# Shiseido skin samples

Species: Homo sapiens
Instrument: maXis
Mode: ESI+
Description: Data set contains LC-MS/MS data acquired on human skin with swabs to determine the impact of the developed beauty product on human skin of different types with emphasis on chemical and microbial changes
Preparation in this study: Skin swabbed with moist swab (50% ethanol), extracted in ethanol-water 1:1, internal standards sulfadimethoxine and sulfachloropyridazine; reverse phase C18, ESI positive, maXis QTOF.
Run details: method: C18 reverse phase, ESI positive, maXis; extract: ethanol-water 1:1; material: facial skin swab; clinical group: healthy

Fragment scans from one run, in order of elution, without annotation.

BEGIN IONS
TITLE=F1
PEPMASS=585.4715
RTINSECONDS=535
225.032 3
398.853 4
499.793 4
505.741 4
508.690 3
520.745 3
538.768 3
582.912 4
583.446 9
585.467 100
END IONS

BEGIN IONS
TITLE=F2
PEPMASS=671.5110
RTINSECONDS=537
460.808 7
464.737 7
496.921 7
543.325 5
587.800 5
605.475 5
606.698 5
629.053 6
669.173 9
671.505 100
END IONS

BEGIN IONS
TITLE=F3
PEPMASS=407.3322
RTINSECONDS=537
227.158 9
281.851 16
338.310 12
338.867 16
344.972 12
377.931 10
388.132 12
405.128 12
405.325 12
407.328 100
END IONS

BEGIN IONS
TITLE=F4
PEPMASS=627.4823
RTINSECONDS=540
115.074 8
175.134 12
301.881 6
380.834 6
382.835 6
400.854 6
480.764 8
500.802 9
625.162 7
627.483 100
END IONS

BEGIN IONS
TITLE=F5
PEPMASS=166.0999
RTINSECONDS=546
98.920 6
125.079 6
148.088 18
166.099 100
END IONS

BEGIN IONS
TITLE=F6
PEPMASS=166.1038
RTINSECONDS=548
80.948 68
124.084 59
125.090 91
148.084 100
END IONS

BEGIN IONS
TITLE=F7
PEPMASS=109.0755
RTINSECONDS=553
109.077 100
109.432 5
END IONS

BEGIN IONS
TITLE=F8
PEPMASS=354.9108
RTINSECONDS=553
80.952 44
175.133 29
218.938 31
240.922 100
308.904 36
310.781 5
333.744 8
353.100 13
354.910 5
END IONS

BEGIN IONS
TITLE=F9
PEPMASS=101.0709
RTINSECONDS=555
100.077 14
100.113 14
100.507 16
101.072 100
END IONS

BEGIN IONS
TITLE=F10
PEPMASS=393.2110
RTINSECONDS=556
90.972 22
158.962 36
222.977 11
269.147 20
279.062 18
291.297 4
306.240 13
349.899 8
393.208 100
END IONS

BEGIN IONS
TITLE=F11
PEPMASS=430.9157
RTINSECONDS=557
158.959 54
212.918 27
226.953 100
294.937 68
304.859 38
313.194 23
361.267 24
380.992 27
411.864 23
429.020 22
END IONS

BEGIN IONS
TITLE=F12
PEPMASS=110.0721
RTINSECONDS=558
109.078 64
110.070 100
110.177 5
110.347 10
END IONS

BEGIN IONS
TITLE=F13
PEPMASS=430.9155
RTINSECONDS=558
158.958 29
160.963 27
226.949 100
282.102 22
293.135 23
300.887 46
300.928 32
323.871 51
362.925 29
429.380 37
END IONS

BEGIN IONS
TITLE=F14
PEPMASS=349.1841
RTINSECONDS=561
78.382 3
349.182 100
END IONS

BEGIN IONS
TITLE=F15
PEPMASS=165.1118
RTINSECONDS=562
106.905 33
124.087 100
149.092 42
165.111 54
END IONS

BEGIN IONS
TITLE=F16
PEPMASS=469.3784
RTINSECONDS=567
216.094 14
240.916 10
287.179 9
335.179 18
340.893 16
342.860 14
344.808 17
420.843 15
421.787 10
469.383 100
END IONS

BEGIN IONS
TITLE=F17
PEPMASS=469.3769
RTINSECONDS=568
148.935 19
275.141 15
287.173 14
344.814 13
422.918 17
424.779 13
440.806 13
460.876 12
467.359 12
469.377 100
END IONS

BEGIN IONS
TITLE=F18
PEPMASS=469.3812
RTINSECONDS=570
167.036 17
173.150 50
184.891 100
208.919 80
263.049 73
284.909 81
287.308 59
294.937 45
322.868 44
422.783 56
END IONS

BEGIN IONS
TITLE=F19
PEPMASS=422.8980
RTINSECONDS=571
90.972 24
216.922 48
223.911 25
224.901 24
240.920 100
308.906 76
360.859 28
376.900 33
378.798 25
378.866 32
END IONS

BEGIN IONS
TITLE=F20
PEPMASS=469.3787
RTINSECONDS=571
217.079 13
296.952 18
311.169 9
332.959 10
344.844 7
372.837 8
392.926 6
402.004 13
469.376 100
END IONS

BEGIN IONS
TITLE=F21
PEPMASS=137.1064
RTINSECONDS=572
136.058 19
137.105 100
END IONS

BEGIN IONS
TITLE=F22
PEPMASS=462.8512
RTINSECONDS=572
158.966 41
213.013 20
226.952 100
276.879 16
294.936 23
311.154 20
364.841 16
392.041 22
393.208 19
460.949 16
END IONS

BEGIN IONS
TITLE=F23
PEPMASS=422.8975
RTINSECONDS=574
222.908 63
226.949 64
240.920 100
280.912 37
284.951 23
286.962 26
308.908 23
360.860 55
376.890 27
378.863 29
END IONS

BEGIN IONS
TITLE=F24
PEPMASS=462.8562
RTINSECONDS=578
122.941 17
158.966 41
226.950 100
294.934 31
325.992 17
351.952 18
394.207 18
398.283 22
447.400 18
455.981 21
END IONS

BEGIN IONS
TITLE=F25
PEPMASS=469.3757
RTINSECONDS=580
175.980 15
220.936 18
240.921 16
287.179 12
300.996 10
344.817 12
357.035 9
374.832 11
376.897 11
469.377 100
END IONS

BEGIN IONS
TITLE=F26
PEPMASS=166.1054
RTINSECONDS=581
123.101 61
124.086 100
125.068 81
148.087 61
END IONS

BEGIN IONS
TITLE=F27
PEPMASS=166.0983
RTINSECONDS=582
124.090 82
125.084 56
164.141 8
166.101 100
END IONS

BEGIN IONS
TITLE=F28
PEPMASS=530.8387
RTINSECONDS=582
226.950 100
282.874 16
299.203 10
360.851 11
398.815 13
398.855 12
465.228 10
466.000 10
527.959 18
530.834 10
END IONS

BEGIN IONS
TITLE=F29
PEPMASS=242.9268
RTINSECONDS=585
106.951 84
107.964 43
126.137 100
131.005 37
176.977 73
212.147 51
241.225 84
END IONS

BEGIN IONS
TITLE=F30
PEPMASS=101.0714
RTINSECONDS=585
100.075 13
101.071 100
END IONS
